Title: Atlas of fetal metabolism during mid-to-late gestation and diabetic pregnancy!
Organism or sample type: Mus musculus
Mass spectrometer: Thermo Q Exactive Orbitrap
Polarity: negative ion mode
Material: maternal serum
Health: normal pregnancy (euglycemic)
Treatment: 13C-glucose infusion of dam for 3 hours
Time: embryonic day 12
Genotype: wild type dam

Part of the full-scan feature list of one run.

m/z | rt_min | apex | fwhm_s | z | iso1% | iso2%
338.036 | 6.79 | 2.5e5 | 21 | - | - | -
334.023 | 6.79 | 2.3e5 | 21 | - | - | -
363.039 | 6.79 | 1.9e5 | 21 | - | - | -
384.076 | 6.79 | 1.7e5 | 15 | - | - | -
288.908 | 6.79 | 1.7e5 | 15 | - | - | -
249.061 | 6.79 | 1.5e5 | 15 | - | - | -
280.225 | 6.79 | 1.4e5 | 12 | - | - | -
181.070 | 6.79 | 1.3e5 | 28 | - | - | -
348.086 | 6.79 | 1.2e5 | 27 | - | - | -
314.904 | 6.79 | 1.2e5 | 12 | - | - | -
178.071 | 6.79 | 1.2e5 | 31 | - | - | -
232.923 | 6.79 | 7.8e4 | 15 | - | - | -
110.974 | 6.79 | 7.6e4 | 19 | - | - | -
212.927 | 6.79 | 7.6e4 | 12 | - | - | -
367.043 | 6.79 | 7.4e4 | 12 | - | - | -
650.136 | 6.79 | 6.9e4 | 18 | - | - | -
80.964 | 6.79 | 6.2e4 | 853 | - | - | -
311.911 | 6.79 | 6.1e4 | 15 | - | - | -
190.070 | 6.79 | 6.1e4 | 22 | - | - | -
382.010 | 6.79 | 6.1e4 | 18 | - | - | -
110.897 | 6.79 | 5.8e4 | 30 | - | - | -
384.008 | 6.79 | 5.6e4 | 15 | - | - | -
204.993 | 6.79 | 5.5e4 | 12 | - | - | -
250.064 | 6.79 | 5.5e4 | 12 | - | - | -
259.995 | 6.79 | 5.1e4 | 15 | - | - | -
364.952 | 6.79 | 4.9e4 | 21 | - | - | -
78.915 | 6.79 | 4.2e4 | 21 | - | - | -
216.086 | 6.79 | 3.9e4 | 22 | - | - | -
338.061 | 6.84 | 3.1e5 | 24 | 1 | 26 | 26
289.069 | 6.84 | 3.0e5 | 18 | - | - | -
236.076 | 6.84 | 2.9e5 | 18 | - | - | -
96.943 | 6.84 | 2.9e5 | 15 | - | - | -
294.086 | 6.84 | 2.5e5 | 15 | - | - | -
236.113 | 6.84 | 2.3e5 | 18 | 1 | 24 | -
290.073 | 6.84 | 2.3e5 | 15 | - | - | -
561.212 | 6.84 | 2.3e5 | 18 | 1 | 59 | -
259.122 | 6.84 | 2.2e5 | 18 | - | - | -
157.057 | 6.84 | 1.8e5 | 15 | - | - | -
319.089 | 6.84 | 1.8e5 | 12 | 1 | 36 | 35
245.042 | 6.84 | 1.7e5 | 34 | - | - | -
223.067 | 6.84 | 1.6e5 | 15 | - | - | -
324.096 | 6.84 | 1.5e5 | 15 | - | - | -
156.983 | 6.84 | 1.5e5 | 21 | - | - | -
206.102 | 6.84 | 1.5e5 | 18 | - | - | -
273.100 | 6.84 | 1.2e5 | 21 | - | - | -
133.059 | 6.84 | 1.1e5 | 18 | - | - | -
304.014 | 6.84 | 1.1e5 | 30 | - | - | -
531.202 | 6.84 | 1.1e5 | 15 | - | - | -
285.044 | 6.84 | 1.1e5 | 12 | - | - | -
98.939 | 6.84 | 1.0e5 | 24 | - | - | -
198.953 | 6.84 | 1.0e5 | 15 | - | - | -
567.233 | 6.84 | 1.0e5 | 15 | - | - | -
211.930 | 6.84 | 1.0e5 | 15 | - | - | -
295.099 | 6.84 | 9.7e4 | 12 | - | - | -
285.060 | 6.84 | 9.6e4 | 15 | - | - | -
150.885 | 6.84 | 9.5e4 | 30 | - | - | -
361.006 | 6.84 | 9.4e4 | 21 | - | - | -
220.068 | 6.84 | 9.2e4 | 12 | - | - | -
152.882 | 6.84 | 9.1e4 | 30 | - | - | -
140.008 | 6.84 | 8.8e4 | 12 | - | - | -
96.955 | 6.84 | 8.6e4 | 21 | - | - | -
144.868 | 6.84 | 8.2e4 | 27 | - | - | -
320.083 | 6.84 | 8.0e4 | 18 | - | - | -
532.205 | 6.84 | 7.8e4 | 12 | - | - | -
70.026 | 6.84 | 6.4e4 | 12 | - | - | -
242.133 | 6.84 | 6.2e4 | 12 | - | - | -
146.865 | 6.84 | 6.1e4 | 27 | - | - | -
444.165 | 6.84 | 5.9e4 | 18 | - | - | -
362.955 | 6.84 | 5.1e4 | 12 | - | - | -
242.102 | 6.84 | 3.9e4 | 22 | - | - | -
214.947 | 6.89 | 2.9e5 | 15 | - | - | -
263.074 | 6.89 | 2.6e5 | 18 | - | - | -
218.939 | 6.89 | 2.1e5 | 24 | - | - | -
158.032 | 6.89 | 2.1e5 | 15 | - | - | -
72.942 | 6.89 | 1.9e5 | 15 | - | - | -
301.003 | 6.89 | 1.8e5 | 21 | 1 | 34 | 94
154.026 | 6.89 | 1.6e5 | 12 | - | - | -
176.008 | 6.89 | 1.4e5 | 12 | - | - | -
220.936 | 6.89 | 1.3e5 | 24 | - | - | -
351.056 | 6.89 | 1.3e5 | 18 | - | - | -
98.954 | 6.89 | 1.1e5 | 27 | - | - | -
242.033 | 6.89 | 1.1e5 | 21 | - | - | -
282.033 | 6.89 | 1.1e5 | 15 | - | - | -
70.944 | 6.89 | 1.1e5 | 15 | - | - | -
318.009 | 6.89 | 9.7e4 | 15 | - | - | -
260.063 | 6.89 | 9.6e4 | 15 | - | - | -
325.025 | 6.89 | 9.2e4 | 12 | - | - | -
102.018 | 6.89 | 9.2e4 | 34 | - | - | -
306.012 | 6.89 | 8.9e4 | 30 | - | - | -
265.070 | 6.89 | 8.9e4 | 18 | - | - | -
72.008 | 6.89 | 8.9e4 | 12 | - | - | -
218.066 | 6.89 | 8.8e4 | 34 | - | - | -
258.037 | 6.89 | 7.5e4 | 21 | - | - | -
439.149 | 6.89 | 6.8e4 | 12 | - | - | -
100.969 | 6.89 | 6.6e4 | 27 | - | - | -
246.046 | 6.89 | 5.9e4 | 12 | - | - | -
491.189 | 6.89 | 5.5e4 | 18 | - | - | -
299.023 | 6.94 | 3.3e5 | 18 | - | - | -
96.958 | 6.94 | 3.1e5 | 21 | - | - | -
96.994 | 6.94 | 2.5e5 | 24 | - | - | -
